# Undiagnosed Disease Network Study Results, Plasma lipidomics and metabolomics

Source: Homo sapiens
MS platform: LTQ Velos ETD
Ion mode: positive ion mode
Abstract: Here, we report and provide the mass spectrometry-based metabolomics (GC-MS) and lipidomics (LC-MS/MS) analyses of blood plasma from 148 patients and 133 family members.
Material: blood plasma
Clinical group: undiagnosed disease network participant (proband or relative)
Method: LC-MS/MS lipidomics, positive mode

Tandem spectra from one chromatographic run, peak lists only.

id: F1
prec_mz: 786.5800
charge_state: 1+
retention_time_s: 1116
mass: [184.0622,185.0559,186.0542,187.0554,645.5473,743.6165]
h: [100.0,45.7,43.7,6.9,6.7,8.5]

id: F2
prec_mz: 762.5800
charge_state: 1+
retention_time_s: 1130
mass: [124.9994,184.0728,185.0765,186.0773,187.0807]
h: [4.0,100.0,45.7,44.9,11.0]

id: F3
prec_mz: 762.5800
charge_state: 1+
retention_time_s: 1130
mass: [184.0415,185.0146,186.0260,187.0867]
h: [100.0,51.0,54.2,11.4]

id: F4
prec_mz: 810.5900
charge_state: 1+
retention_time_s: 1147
mass: [184.0282,185.0407,186.0235,749.6761,750.5075,751.4364]
h: [100.0,17.6,2.6,2.5,12.1,2.4]

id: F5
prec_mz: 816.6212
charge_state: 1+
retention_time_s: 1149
mass: [184.0539,504.4460,506.3641,550.2889,631.5729,674.8951,675.6865,757.5269,758.5809,773.5549]
h: [100.0,3.4,3.8,13.5,20.7,4.2,11.5,8.8,26.9,3.5]

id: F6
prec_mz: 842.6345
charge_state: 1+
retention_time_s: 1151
mass: [146.9817,184.0728,210.0564,246.2780,268.9478,273.9070,364.3019,412.4800,475.0270,481.5727,522.7220,563.9131,565.3928,637.5334,659.4992,783.4902]
h: [34.9,100.0,4.7,5.2,5.2,5.6,4.7,4.6,5.5,5.2,5.2,5.4,5.4,10.5,92.8,9.9]

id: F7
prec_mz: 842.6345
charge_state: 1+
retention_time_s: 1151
mass: [184.1788,657.7411,659.5731,702.1139,783.4967,784.5814]
h: [2.2,7.5,12.1,2.0,100.0,81.9]

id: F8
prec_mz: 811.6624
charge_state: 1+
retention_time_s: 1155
mass: [184.0491,185.0098,186.0457,753.7843]
h: [100.0,22.4,9.5,10.5]

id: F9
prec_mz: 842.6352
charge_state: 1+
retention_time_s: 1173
mass: [184.1395,550.4103,657.6523,659.4503,767.6028,783.4814,784.6136]
h: [11.4,3.0,5.4,2.0,2.3,22.3,100.0]

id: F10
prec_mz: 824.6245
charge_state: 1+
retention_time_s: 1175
mass: [184.0653,185.2185,198.1250,389.7068,518.3350,527.4305,528.3470,641.6102,696.0144,764.6662,765.5577,766.6945,806.7137,807.6905]
h: [15.2,5.7,4.7,3.6,2.0,2.3,2.9,9.8,2.2,8.1,73.9,100.0,2.1,2.0]

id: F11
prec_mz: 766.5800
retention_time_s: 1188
mass: [184.0638,586.6152,625.4987,706.5285,707.5066]
h: [16.5,2.7,100.0,23.6,7.7]

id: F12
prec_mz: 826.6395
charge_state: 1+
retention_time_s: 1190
mass: [184.0966,186.2031,198.0513,308.2925,309.1350,462.2975,464.3649,492.4642,504.4587,505.3571,562.7004,568.2437,627.6619,632.8413,641.6371,643.4394,678.3817,688.5027,691.5073,695.4835,765.6845,766.4343,767.4916,768.6630,769.7474,794.6361,808.7940,818.5912]
h: [22.5,6.5,11.6,7.0,9.8,5.2,12.5,3.9,4.1,5.3,4.9,3.8,28.2,7.9,4.7,9.5,5.0,7.2,7.8,4.1,8.5,5.0,76.2,100.0,5.4,8.1,5.7,7.3]

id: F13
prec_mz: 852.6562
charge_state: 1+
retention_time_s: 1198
mass: [464.5119,479.3483,490.5089,552.5221,577.5957,585.6329,653.8978,669.1075,711.6877,770.5682,784.7047,785.4755,793.4730,794.6712,796.7060,808.7883,818.6662,823.7538,832.6724,834.8270,835.4769]
h: [5.9,4.1,3.5,3.1,3.5,3.4,3.5,2.9,6.7,2.9,2.0,2.0,40.0,100.0,3.8,2.2,7.2,4.7,2.0,5.8,2.2]

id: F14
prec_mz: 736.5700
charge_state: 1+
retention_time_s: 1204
mass: [124.9996,184.0730,185.0766,186.0773]
h: [3.4,100.0,24.6,10.2]

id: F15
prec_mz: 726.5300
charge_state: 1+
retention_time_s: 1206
mass: [361.2780,362.3028,363.3334,364.2963,365.2493,366.2517,707.5579,708.5369]
h: [20.7,31.1,18.8,81.8,100.0,44.5,18.0,29.2]

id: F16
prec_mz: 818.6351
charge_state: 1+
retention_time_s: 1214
mass: [184.0600,759.5380,760.6416]
h: [13.5,13.0,100.0]

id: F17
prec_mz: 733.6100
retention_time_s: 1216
mass: [184.0729,185.0765,186.0774]
h: [100.0,25.0,11.0]

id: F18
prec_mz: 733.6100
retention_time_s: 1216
mass: [184.0604,185.0601,186.0445,715.6993]
h: [100.0,26.8,10.8,18.1]

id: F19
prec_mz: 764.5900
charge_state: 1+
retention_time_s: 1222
mass: [124.9995,184.0730,185.0766,186.0773,187.0811,188.0803]
h: [2.3,100.0,44.5,46.3,11.2,2.1]

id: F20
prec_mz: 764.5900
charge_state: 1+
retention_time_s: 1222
mass: [184.0663,185.0422,186.0759,187.0492,188.1274,499.4598,609.6544,623.5613,637.0173,735.6862]
h: [100.0,72.9,73.3,16.1,3.4,3.0,2.9,13.4,3.9,4.3]

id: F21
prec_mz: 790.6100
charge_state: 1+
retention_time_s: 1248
mass: [124.9996,184.0730,185.0767,186.0774,187.0809]
h: [3.7,100.0,42.0,44.0,9.1]

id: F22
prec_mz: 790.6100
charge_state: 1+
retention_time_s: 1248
mass: [184.0475,185.0015,185.9890,186.9985,526.4126]
h: [100.0,45.3,37.5,6.7,2.1]

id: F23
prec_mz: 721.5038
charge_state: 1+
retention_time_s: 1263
mass: [124.9992,184.0729,185.0764,186.0773,187.0811,280.2992,281.3020]
h: [2.3,100.0,31.0,22.3,2.0,12.4,2.3]

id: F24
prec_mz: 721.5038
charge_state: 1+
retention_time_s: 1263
mass: [184.0225,185.0150,186.0513,280.3296,281.2417,478.4045,479.3516,480.3882,575.6191,597.5912,663.5330]
h: [100.0,35.9,18.3,8.6,2.7,2.0,4.3,4.4,4.2,3.9,2.3]

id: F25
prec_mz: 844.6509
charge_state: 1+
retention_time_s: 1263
mass: [184.0360,502.4321,506.4385,550.4072,659.7128,661.6754,702.5098,703.6589,752.5648,784.6403,785.6016,786.7349,808.6964,814.7469]
h: [29.5,5.0,2.3,9.5,55.6,6.5,3.3,2.4,3.9,6.7,100.0,72.2,2.4,2.2]

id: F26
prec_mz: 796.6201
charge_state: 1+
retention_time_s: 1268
mass: [184.0339,613.5825,654.6251,655.6201,737.5959]
h: [100.0,4.7,8.5,13.1,21.9]

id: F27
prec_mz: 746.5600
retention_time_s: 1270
mass: [184.0466,185.0184,505.3474,603.5123,604.5310,605.5153,727.6623,728.6086]
h: [100.0,11.8,2.4,8.8,30.7,88.0,5.6,6.4]

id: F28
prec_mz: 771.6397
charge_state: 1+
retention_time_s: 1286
mass: [184.0519,185.0304,630.5971,711.5835,712.5477,753.6556]
h: [100.0,2.3,2.5,12.0,3.5,13.3]

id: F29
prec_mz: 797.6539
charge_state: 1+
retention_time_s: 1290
mass: [184.0696,185.0147,186.0124,528.3506,656.6709,737.5906,738.5671,779.6814]
h: [100.0,6.7,2.8,2.2,3.1,13.8,11.3,12.8]

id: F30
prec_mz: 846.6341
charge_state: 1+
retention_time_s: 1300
mass: [184.0379,283.3105,309.2754,526.3363,560.3929,662.7053,785.8375,786.6193,787.6083]
h: [100.0,6.4,5.4,18.7,3.9,2.1,10.5,91.0,58.1]

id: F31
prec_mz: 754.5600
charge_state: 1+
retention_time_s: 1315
mass: [361.2938,362.2767,363.2861,392.3254,393.3250,394.3177,416.3483,613.5770,629.6192,630.6303,695.5281,735.6535,736.6223]
h: [10.5,18.4,10.9,45.9,70.1,37.5,2.8,100.0,2.4,3.0,2.3,3.4,23.7]

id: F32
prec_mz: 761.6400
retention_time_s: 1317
mass: [184.0559,185.0637,186.0819,742.8398,743.6996]
h: [100.0,25.6,11.4,2.5,19.4]

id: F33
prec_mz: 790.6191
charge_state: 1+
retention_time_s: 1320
mass: [124.9995,184.0729,185.0765,186.0773]
h: [4.0,100.0,28.5,17.5]

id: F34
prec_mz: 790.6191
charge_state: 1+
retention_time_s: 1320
mass: [184.0236,185.0493,186.0557]
h: [100.0,25.9,10.9]

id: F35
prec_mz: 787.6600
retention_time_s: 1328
mass: [184.0511,185.0534,186.1008,768.7826,769.8206]
h: [100.0,24.0,6.7,3.6,23.2]

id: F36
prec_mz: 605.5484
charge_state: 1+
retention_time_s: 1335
mass: [135.1030,137.1068,149.0766,153.0751,163.1955,165.1998,167.1730,179.2157,223.1888,247.2026,249.2102,265.2277,266.2410,267.2192,271.2721,279.0397,285.2593,321.3463,323.3683,335.1510,531.4832,549.5457,586.5530,587.5113,605.5541]
h: [2.5,2.0,1.8,1.2,1.4,1.3,0.6,0.9,0.6,6.3,2.4,29.3,1.0,10.7,0.7,0.8,0.7,4.9,1.1,1.1,4.8,2.1,5.9,1.7,100.0]

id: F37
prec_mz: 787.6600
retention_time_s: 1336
mass: [184.0305,185.0412,186.0390,768.6374,769.6342]
h: [100.0,21.6,5.8,4.9,19.9]

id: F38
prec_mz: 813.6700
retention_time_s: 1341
mass: [184.0203,185.0167,186.0168,628.5692,689.6152,753.5382,754.5980,755.6623,794.6171,795.6873,796.6958]
h: [100.0,19.5,7.0,3.0,2.3,7.4,3.9,7.8,7.4,18.1,2.4]

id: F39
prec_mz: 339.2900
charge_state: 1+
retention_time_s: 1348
mass: [79.0321,81.0584,83.0836,93.0967,95.0291,97.0641,107.0745,109.1139,111.1129,121.1290,123.0877,125.0964,135.1188,137.0308,139.1320,149.1339,151.1037,163.1938,165.1008,167.1633,177.1786,191.1604,195.1765,246.2529,247.2008,265.2071,283.2872,321.3015]
h: [3.2,18.4,8.5,6.6,26.1,17.9,5.8,15.6,9.0,24.4,11.2,3.7,28.4,4.5,4.5,18.8,9.5,11.7,8.2,5.0,7.7,6.5,3.3,3.0,51.1,100.0,5.5,9.5]

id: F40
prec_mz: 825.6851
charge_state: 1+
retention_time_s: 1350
mass: [184.0842,185.0315,642.5422,765.6155,766.5876,796.2990,807.7234]
h: [100.0,5.2,4.2,14.4,27.3,2.0,13.9]

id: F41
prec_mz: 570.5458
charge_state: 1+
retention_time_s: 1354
mass: [121.0893,123.1334,125.1555,135.1127,137.1229,149.1086,151.1407,158.1806,163.1886,172.2086,207.2238,225.2059,271.3408,272.2777,272.9357,299.2917,328.3722,496.5527,514.5926]
h: [4.4,4.5,3.0,10.4,6.2,5.6,4.1,3.6,4.5,4.2,4.0,50.1,9.1,100.0,4.0,29.2,18.4,11.1,2.1]

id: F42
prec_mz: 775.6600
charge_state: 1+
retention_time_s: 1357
mass: [184.0437,185.0302,186.0646,756.6928,757.6998]
h: [100.0,19.8,3.9,15.5,8.2]

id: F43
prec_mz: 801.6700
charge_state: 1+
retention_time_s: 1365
mass: [184.0524,185.0341,186.0340,782.7438,783.7842]
h: [100.0,16.6,2.3,19.0,8.4]

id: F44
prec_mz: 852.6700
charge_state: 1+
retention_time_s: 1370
mass: [184.0493,185.0460,186.0456,565.5190,566.6342,668.7437,669.6961,792.6349,793.6632]
h: [100.0,22.7,7.4,3.1,2.1,3.4,8.9,24.5,50.1]

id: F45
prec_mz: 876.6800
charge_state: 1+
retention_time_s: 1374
mass: [184.0077,185.0555,526.3647,527.3195,577.5807,590.5146,693.7560,815.6838,816.6303,817.7504,876.6913]
h: [100.0,4.2,2.7,4.2,2.4,3.1,2.6,2.3,14.5,5.9,9.6]

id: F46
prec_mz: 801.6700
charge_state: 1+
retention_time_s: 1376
mass: [184.0645,185.0181,185.9981,198.0236,782.6919,783.6991]
h: [100.0,11.4,2.2,5.5,10.8,8.0]

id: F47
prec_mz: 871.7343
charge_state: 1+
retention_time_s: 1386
mass: [184.1695,308.2496,309.2209,409.2551,494.0652,538.4449,559.5474,572.7695,633.5051,672.5887,686.6173,688.6146,689.6409,713.5973,714.4348,727.8361,786.9244,795.5353,800.5733,811.8246,812.6292,813.6766,825.8522,836.8898,851.8180,854.7610,861.8517,864.3995]
h: [3.2,3.3,11.4,2.5,2.3,3.2,3.9,3.7,13.1,10.3,2.2,100.0,16.4,4.8,2.5,5.0,3.0,3.7,4.1,15.6,63.4,44.9,6.2,9.4,2.6,2.8,2.4,2.4]

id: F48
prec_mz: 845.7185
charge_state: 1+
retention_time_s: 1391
mass: [184.0650,186.1164,308.3369,438.2142,530.9100,534.3989,562.5844,575.1125,589.6379,605.4581,606.4598,607.4245,630.8149,631.8369,639.4208,660.6753,662.6820,753.8231,786.8541,787.7351,791.5653,807.2392,809.8778,816.9054,817.9034,827.7273,836.4162,837.2548]
h: [43.3,6.7,6.5,10.8,30.2,8.0,6.5,6.4,13.6,5.7,6.7,44.6,24.1,19.7,5.3,12.3,34.0,6.5,15.1,5.7,5.6,10.4,6.1,7.5,5.2,100.0,56.5,60.0]

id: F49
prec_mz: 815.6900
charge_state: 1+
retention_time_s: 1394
mass: [184.0370,185.0235,186.0086,797.6299,806.7791]
h: [100.0,25.9,9.5,30.3,4.0]

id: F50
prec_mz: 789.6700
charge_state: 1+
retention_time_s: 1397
mass: [184.0572,185.0523,186.0598,770.7234,771.7291]
h: [100.0,20.6,5.9,12.8,13.5]

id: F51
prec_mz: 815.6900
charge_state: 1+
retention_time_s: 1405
mass: [184.0761,185.0475,186.0621,796.9871,797.7668]
h: [100.0,14.5,4.6,2.4,16.5]
